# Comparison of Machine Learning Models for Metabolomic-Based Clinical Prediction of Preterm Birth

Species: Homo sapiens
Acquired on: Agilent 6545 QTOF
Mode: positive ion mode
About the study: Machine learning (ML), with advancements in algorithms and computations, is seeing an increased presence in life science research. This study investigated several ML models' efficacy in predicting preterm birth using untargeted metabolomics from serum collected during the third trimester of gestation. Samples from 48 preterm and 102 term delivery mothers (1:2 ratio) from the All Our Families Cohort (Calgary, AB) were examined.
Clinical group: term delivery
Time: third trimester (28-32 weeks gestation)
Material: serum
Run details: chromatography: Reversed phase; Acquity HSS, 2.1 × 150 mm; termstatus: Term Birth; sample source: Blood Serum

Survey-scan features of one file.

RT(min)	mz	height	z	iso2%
8.23	586.359	1.4e3	2	-
8.23	630.385	1.1e3	-	-
8.23	255.099	8.7e2	-	-
8.24	304.237	8.3e2	-	-
8.25	253.140	3.0e3	1	-
8.25	608.874	8.7e2	-	-
8.25	309.130	8.0e2	-	-
8.25	221.150	3.6e3	-	-
8.25	275.122	2.7e3	-	-
8.25	213.148	2.0e3	1	-
8.25	564.346	1.5e3	2	-
8.25	343.207	9.9e2	-	-
8.25	135.056	9.9e2	-	-
8.25	269.106	8.4e2	-	-
8.25	248.162	7.8e2	-	-
8.26	387.179	3.1e3	1	-
8.26	155.570	1.9e3	-	-
8.26	561.868	7.4e2	2	-
8.26	404.205	2.6e3	-	-
8.26	425.134	2.0e3	1	-
8.26	185.154	7.4e2	-	-
8.27	189.090	8.1e2	-	-
8.28	542.834	1.0e3	2	-
8.28	539.855	8.8e2	-	-
8.28	418.252	7.3e2	-	-
8.29	207.136	1.8e3	-	-
8.29	349.161	7.1e2	-	-
8.29	171.085	2.0e3	2	-
8.30	335.182	3.4e3	1	-
8.30	347.179	2.0e3	1	-
8.30	341.165	1.1e3	-	-
8.30	469.239	8.0e2	-	-
8.30	191.598	2.7e3	2	-
8.30	374.226	9.2e2	-	-
8.31	542.333	1.6e3	-	-
8.31	520.320	1.9e3	2	-
8.33	280.188	1.4e3	-	-
8.33	126.075	9.4e2	-	-
8.34	198.185	2.8e3	1	-
8.34	393.187	1.3e3	-	-
8.34	517.842	7.6e2	2	-
8.35	498.809	9.6e2	2	-
8.35	396.239	9.0e2	2	-
8.35	681.436	1.2e3	1	-
8.35	495.830	7.5e2	-	-
8.37	254.120	1.3e3	1	-
8.37	311.145	2.5e3	1	-
8.37	498.307	1.5e3	-	-
8.37	476.294	1.5e3	2	-
8.38	369.225	4.6e3	1	-
8.38	386.252	4.0e3	1	-
8.38	351.215	3.4e3	1	-
8.38	255.156	1.6e3	-	-
8.38	96.960	1.2e3	-	-
8.38	279.192	1.1e3	-	-
8.38	251.162	1.1e3	-	-
8.38	407.182	8.3e2	-	-
8.39	204.090	3.5e3	2	-
8.39	333.166	2.0e3	1	-
8.39	637.410	2.0e3	-	-
8.39	225.148	9.7e2	-	-
8.39	759.427	9.1e2	1	-
8.39	594.388	9.0e2	-	-
8.39	263.161	4.0e3	1	-
8.39	341.120	1.6e3	-	-
8.39	224.603	1.3e3	2	-
8.40	593.385	2.9e3	-	-
8.40	450.319	1.4e3	1	-
8.41	472.301	1.4e3	1	-
8.41	151.538	5.2e3	2	-
8.41	275.161	1.2e3	-	-
8.41	114.502	9.0e2	-	-
8.41	588.430	8.8e2	1	-
8.42	531.218	2.6e3	-	-
8.42	307.047	1.9e3	-	-
8.42	467.166	1.9e3	1	-
8.42	121.028	8.9e2	-	-
8.42	172.052	8.2e2	-	-
8.42	269.171	2.1e3	1	-
8.42	137.522	9.7e2	-	-
8.42	294.609	8.3e2	2	-
8.42	93.989	7.9e2	-	-
8.43	299.182	2.2e3	1	-
8.43	360.177	1.2e3	-	-
8.43	454.281	1.1e3	2	-
8.43	463.231	9.9e2	-	-
8.43	432.267	8.2e2	-	-
8.44	128.951	2.3e3	-	-
8.44	549.359	4.3e3	-	-
8.44	544.403	1.2e3	-	-
8.45	251.127	2.7e3	-	-
8.45	209.117	1.4e3	-	-
8.45	174.559	1.0e3	-	-
8.46	379.207	1.6e3	1	-
8.46	500.377	1.5e3	-	-
8.46	550.362	1.1e3	-	-
8.46	437.192	5.0e3	1	-
8.47	506.336	1.3e3	-	-
8.47	417.246	7.4e2	-	-
8.48	439.228	5.1e3	1	-
8.48	281.171	1.7e3	-	-
8.48	411.197	1.2e3	1	-
8.48	271.241	7.1e2	-	-
8.48	505.277	1.6e3	1	-
8.49	228.101	8.0e2	-	-
8.50	332.315	1.7e3	1	-
8.51	462.310	1.5e3	-	-
8.52	171.138	1.1e3	-	-
8.52	153.127	1.0e3	-	-
8.53	231.135	2.1e3	-	-
8.53	295.188	7.2e2	-	-
8.53	209.153	3.8e3	1	-
8.53	213.096	3.2e3	2	-
8.53	331.150	3.1e3	1	-
8.54	233.608	1.8e3	2	-
8.54	431.200	7.5e2	-	-
8.55	176.143	3.8e3	1	-
8.55	404.262	1.4e3	1	-
8.55	483.255	1.4e3	1	-
8.55	306.203	8.9e2	-	-
8.55	425.183	8.5e2	-	-
8.55	335.218	7.4e2	-	-
8.55	456.351	1.6e3	1	-
8.55	233.151	9.9e2	-	-
8.56	157.083	1.4e3	-	-
8.56	303.156	9.9e2	-	-
8.57	491.298	7.6e2	-	-
8.58	186.185	1.8e3	-	-
8.59	415.210	1.7e3	1	-
8.59	615.881	7.3e2	2	-
8.60	453.166	1.0e3	-	-
8.60	207.135	1.2e3	-	-
8.60	185.153	7.6e2	-	-
8.61	615.379	1.1e3	-	-
8.61	249.145	7.8e2	-	-
8.61	395.202	2.9e3	1	-
8.62	308.124	1.5e3	1	-
8.62	469.286	9.9e2	-	-
8.62	286.143	8.5e2	-	-
8.62	195.583	1.4e3	2	-
8.62	277.140	8.2e2	-	-
8.62	355.148	8.1e2	-	-
8.63	186.956	1.7e3	-	-
8.63	251.125	7.6e2	-	-
8.63	447.273	1.3e3	-	-
8.63	305.171	8.3e2	-	-
8.65	258.278	1.4e3	-	-
8.65	252.122	1.3e3	1	-
8.65	135.080	1.1e3	-	-
8.65	352.983	9.7e2	-	-
8.65	444.795	8.1e2	-	-
8.65	519.312	7.1e2	-	-
8.66	273.145	4.3e3	1	-
8.66	261.145	8.8e2	-	-
8.66	523.300	7.2e2	-	-
8.66	348.988	3.9e3	1	90
8.66	417.223	3.2e3	1	-
8.66	251.163	2.7e3	1	-
8.66	289.176	1.9e3	1	-
8.66	327.006	1.6e3	-	-
8.66	317.134	1.5e3	-	-
8.66	239.125	1.4e3	-	-
8.66	98.984	1.4e3	-	-
8.66	571.354	1.1e3	-	-
8.66	212.200	7.8e2	-	-
8.66	593.869	7.4e2	-	-
8.67	407.202	1.7e3	-	-
8.67	329.004	1.5e3	-	-
8.67	278.179	8.4e2	-	-
8.67	373.254	3.3e3	1	-
8.68	339.213	1.5e3	1	-
8.68	304.299	1.1e3	1	-
8.68	330.299	1.2e3	-	-
8.69	271.189	3.3e3	1	-
8.69	345.202	2.9e3	1	-
8.69	164.077	2.0e3	-	-
8.69	327.155	1.6e3	-	-
8.70	425.260	1.6e3	-	-
8.70	373.152	8.5e2	-	-
8.70	185.116	7.3e2	-	-
8.70	337.197	7.1e2	-	-
8.71	257.174	4.1e3	1	-
8.71	241.074	7.7e2	-	-
8.71	125.096	7.5e2	-	-
8.71	184.590	2.4e3	2	-
8.72	517.275	2.3e3	1	-
8.72	267.124	7.3e2	-	-
8.72	200.106	3.3e3	2	-
8.72	301.251	9.9e2	-	-
8.73	445.200	1.1e3	-	-
8.73	527.328	1.1e3	-	-
8.73	422.783	8.6e2	2	-
8.73	475.286	7.5e2	-	-
8.74	363.176	1.6e3	-	-
8.75	235.166	1.3e3	-	-
8.75	505.316	8.4e2	-	-
8.76	381.736	8.7e2	-	-
8.76	400.769	9.8e2	-	-
8.77	403.247	2.2e3	-	-
8.77	309.159	2.1e3	1	-
8.77	381.234	1.8e3	-	-
8.77	237.145	8.3e2	-	-
8.78	101.950	1.5e3	-	-
8.78	279.156	7.8e2	-	-
8.79	329.228	3.0e3	1	-
8.79	621.416	9.6e2	-	-
8.80	412.319	3.9e3	1	-
8.80	490.288	1.1e3	-	-
8.80	224.603	1.1e3	-	-
8.80	403.748	7.3e2	-	-
8.80	253.630	7.2e2	-	-
8.81	369.226	3.4e3	1	-
8.81	386.252	2.0e3	1	-
8.81	468.306	2.7e3	1	-
8.82	407.181	1.3e3	-	-
8.82	739.479	1.2e3	-	-
8.82	351.214	1.1e3	-	-
8.82	295.152	7.2e2	-	-
8.82	331.141	7.2e2	-	-
8.83	283.129	2.3e3	1	-
8.83	453.244	4.3e3	1	-
8.83	163.585	1.2e3	-	-
8.83	483.302	7.7e2	2	-
8.84	431.260	1.5e3	-	-
8.84	695.453	2.5e3	-	-
8.84	777.392	1.1e3	1	-
8.85	233.586	1.4e3	2	-
8.85	254.100	8.9e2	-	-
8.85	172.169	2.3e3	-	-
8.85	160.562	1.5e3	-	-
8.85	404.218	1.0e3	-	-
8.86	299.220	9.6e2	-	-
8.86	181.075	9.2e2	-	-
8.87	690.497	8.4e2	1	-
8.88	696.456	8.2e2	-	-
8.89	323.146	2.0e3	1	-
8.89	651.427	4.0e3	1	7
8.89	646.471	1.2e3	-	-
8.92	449.212	8.0e2	-	-
8.92	325.162	2.8e3	1	-
8.92	335.182	1.1e3	-	-
8.93	267.155	1.3e3	-	-
8.93	294.205	1.0e3	-	-
8.93	359.218	2.5e3	1	-
8.93	285.106	2.3e3	1	-
8.93	602.445	1.5e3	-	-
8.93	361.196	9.1e2	-	-
8.93	409.216	7.4e2	-	-
8.94	569.328	3.2e3	1	-
8.94	299.080	2.9e3	1	-
8.94	289.138	2.6e3	1	-
8.94	238.110	2.0e3	-	-
8.94	519.252	1.5e3	1	-
8.94	483.255	1.4e3	1	-
8.94	501.175	8.9e2	-	-
8.94	284.115	7.7e2	-	-
8.94	564.346	7.2e2	-	-
8.94	411.203	5.0e3	1	-
8.94	226.951	3.2e3	-	-
8.94	278.208	3.2e3	1	-
8.94	90.976	2.0e3	-	-
8.94	297.109	1.8e3	1	39
8.94	197.084	1.7e3	-	-
8.94	244.128	1.5e3	-	-
8.94	353.132	1.4e3	-	-
8.94	243.090	9.8e2	-	-
8.94	285.147	9.1e2	-	-
8.94	254.083	7.5e2	-	-
8.95	271.086	2.0e3	1	29
8.95	203.102	1.2e3	-	-
8.95	447.195	2.9e3	1	-
8.95	353.192	2.3e3	-	-
8.95	257.174	7.4e2	-	-
8.96	331.149	4.4e3	1	-
8.96	357.202	1.5e3	1	-
8.96	319.150	1.0e3	-	-
8.96	426.253	8.3e2	-	-
8.96	221.093	7.5e2	-	-
8.96	265.140	7.2e2	-	-
8.97	492.314	1.5e3	1	-
8.97	420.258	4.1e3	1	-
8.97	297.145	2.4e3	1	-
8.97	235.166	1.7e3	-	-
8.97	327.192	1.4e3	1	-
8.97	540.304	1.4e3	1	-
8.97	191.179	1.2e3	-	-
8.97	403.237	1.0e3	-	-
8.97	457.278	7.2e2	-	-
8.98	645.323	5.3e3	1	8
8.98	623.341	4.7e3	1	8
8.98	209.189	2.3e3	1	-
8.98	518.323	2.1e3	-	-
8.99	454.169	2.6e3	-	-
8.99	91.054	8.3e2	-	-
9.00	119.085	3.8e3	1	-
9.00	281.137	1.2e3	-	-
9.00	846.439	9.5e2	1	-
9.00	520.822	7.7e2	-	-
9.00	460.268	4.3e3	1	7
9.00	234.148	1.6e3	-	-
9.00	135.080	1.1e3	-	-
9.00	455.167	1.0e3	-	-
9.00	496.331	8.6e2	-	-
9.00	286.309	8.3e2	-	-
9.00	622.387	7.4e2	-	-
9.00	247.595	7.3e2	-	-
9.01	227.082	1.5e3	2	-
9.01	469.239	8.5e2	-	-
9.02	558.419	1.8e3	-	-
9.02	285.203	1.1e3	-	-
9.02	104.106	7.3e2	-	-
9.03	517.842	1.1e3	-	-
9.03	498.306	1.9e3	-	-
9.04	569.327	2.7e3	1	-
9.04	186.185	2.2e3	-	-
9.04	520.321	1.3e3	1	-
9.04	393.221	4.3e3	1	-
9.05	369.226	5.2e3	1	-
9.05	310.234	1.1e3	-	-
9.05	600.375	7.3e2	2	-
9.05	224.603	1.3e3	2	-
9.05	498.808	9.6e2	-	-
9.05	287.160	8.6e2	-	-
9.05	474.318	8.3e2	-	-
9.06	176.143	4.8e3	1	-
9.07	239.161	1.7e3	-	-
9.07	476.796	1.3e3	-	-
9.08	473.817	1.5e3	-	-
9.08	495.829	1.1e3	-	-
9.08	578.361	7.1e2	-	-
9.08	247.166	1.3e3	-	-
9.08	198.185	9.7e2	-	-
9.09	476.294	2.5e3	1	-
9.09	190.159	1.9e3	-	-
9.10	279.192	9.1e2	-	-
9.11	452.305	9.8e2	-	-
9.11	219.137	8.0e2	-	-
9.11	454.783	1.4e3	-	-
9.11	298.345	8.7e2	-	-
9.12	274.179	2.1e3	1	-
9.12	514.393	1.9e3	-	-
9.12	335.181	9.1e2	-	-
9.13	237.167	3.8e3	-	-
9.13	451.803	1.9e3	-	-
9.13	323.150	1.3e3	-	-
9.14	454.281	3.4e3	-	-
9.14	122.096	1.3e3	-	-
9.14	516.304	9.9e2	1	-
9.14	373.197	7.4e2	-	-
9.14	494.322	2.9e3	1	-
9.14	266.638	8.9e2	-	-
9.15	497.270	2.2e3	-	-
9.15	278.638	4.1e3	2	-
9.15	104.106	7.7e2	-	-
9.16	307.223	1.2e3	-	-
9.16	303.192	2.1e3	1	-
9.17	335.160	4.6e3	1	-
9.17	432.268	3.9e3	2	-
9.17	425.213	3.3e3	1	-
9.17	429.790	2.2e3	-	-
9.17	423.233	1.6e3	1	-
9.19	564.304	1.7e3	1	-
9.19	290.638	1.3e3	-	-
9.19	259.166	7.5e2	-	-
9.20	542.322	4.9e3	1	-
9.20	495.188	1.0e3	-	-
9.21	470.367	1.5e3	1	-
9.21	430.292	8.6e2	-	-
9.21	235.166	2.0e3	-	-
9.21	365.171	1.1e3	-	-
9.21	615.380	9.5e2	-	-
9.21	499.195	7.9e2	-	-
9.21	498.189	7.9e2	-	-
9.21	512.216	7.3e2	-	-
9.22	427.267	3.3e3	1	-
9.22	462.304	3.2e3	1	-
9.22	332.278	1.5e3	1	-
9.22	489.242	1.4e3	1	-
9.22	191.179	1.3e3	-	-
9.22	257.174	8.7e2	-	-
9.22	407.777	1.9e3	2	-
9.22	483.225	1.6e3	1	-
9.22	249.145	8.2e2	-	-
9.23	293.207	2.1e3	1	-
9.23	797.521	1.3e3	1	-
9.23	593.869	7.8e2	-	-
9.23	501.198	7.5e2	-	-
9.24	410.255	3.7e3	-	-
9.25	70.991	2.0e3	-	-
9.25	410.757	1.7e3	-	-
9.25	590.889	9.7e2	-	-
9.26	397.255	5.2e3	1	11
9.26	306.263	5.0e3	1	-
9.26	511.286	4.4e3	1	-
9.26	311.218	2.8e3	1	-
9.26	593.366	1.3e3	-	-
9.26	754.498	9.1e2	-	-
9.27	434.272	9.9e2	-	-
9.27	569.378	7.7e2	-	-
9.27	195.101	7.6e2	-	-
